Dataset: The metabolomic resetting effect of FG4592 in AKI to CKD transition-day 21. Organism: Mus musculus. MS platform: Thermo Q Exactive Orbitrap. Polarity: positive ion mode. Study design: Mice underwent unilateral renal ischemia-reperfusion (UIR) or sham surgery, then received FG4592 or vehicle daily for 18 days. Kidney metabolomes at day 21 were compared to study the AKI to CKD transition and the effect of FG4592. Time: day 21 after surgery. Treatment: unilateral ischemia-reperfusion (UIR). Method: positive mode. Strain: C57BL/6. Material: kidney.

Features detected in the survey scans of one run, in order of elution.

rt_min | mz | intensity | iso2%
1.86 | 183.0 | 9.8e5 | -
1.86 | 127.1 | 9.5e5 | -
1.86 | 152.1 | 7.9e5 | -
1.86 | 90.1 | 7.7e5 | -
1.86 | 98.5 | 6.7e5 | -
1.86 | 224.1 | 5.0e5 | -
1.86 | 140.1 | 4.5e5 | -
1.86 | 194.1 | 4.2e5 | -
1.86 | 88.1 | 3.0e5 | -
1.86 | 163.0 | 2.9e5 | -
1.88 | 116.1 | 3.1e6 | -
1.88 | 204.1 | 1.9e6 | -
1.88 | 301.1 | 7.3e5 | -
1.88 | 156.0 | 5.5e5 | -
1.88 | 137.1 | 4.5e5 | -
1.88 | 90.5 | 3.2e5 | -
1.88 | 99.5 | 2.6e5 | -
1.91 | 204.1 | 2.7e6 | -
1.91 | 155.1 | 2.2e6 | -
1.91 | 325.0 | 1.3e6 | -
1.91 | 144.1 | 1.2e6 | -
1.91 | 148.1 | 1.1e6 | -
1.91 | 111.1 | 1.1e6 | -
1.91 | 120.1 | 9.1e5 | -
1.91 | 391.3 | 7.6e5 | -
1.91 | 171.1 | 7.5e5 | -
1.91 | 212.1 | 6.2e5 | -
1.91 | 157.1 | 4.7e5 | -
1.91 | 153.1 | 4.5e5 | -
1.91 | 313.0 | 3.8e5 | -
1.91 | 182.1 | 3.1e5 | -
1.91 | 221.2 | 2.9e5 | -
1.91 | 157.1 | 2.4e5 | -
1.91 | 97.0 | 2.3e5 | -
1.91 | 100.1 | 2.2e5 | -
1.93 | 127.0 | 3.1e6 | -
1.93 | 254.1 | 2.7e6 | -
1.93 | 128.1 | 2.5e6 | -
1.93 | 171.1 | 2.0e6 | 23
1.93 | 200.1 | 1.8e6 | -
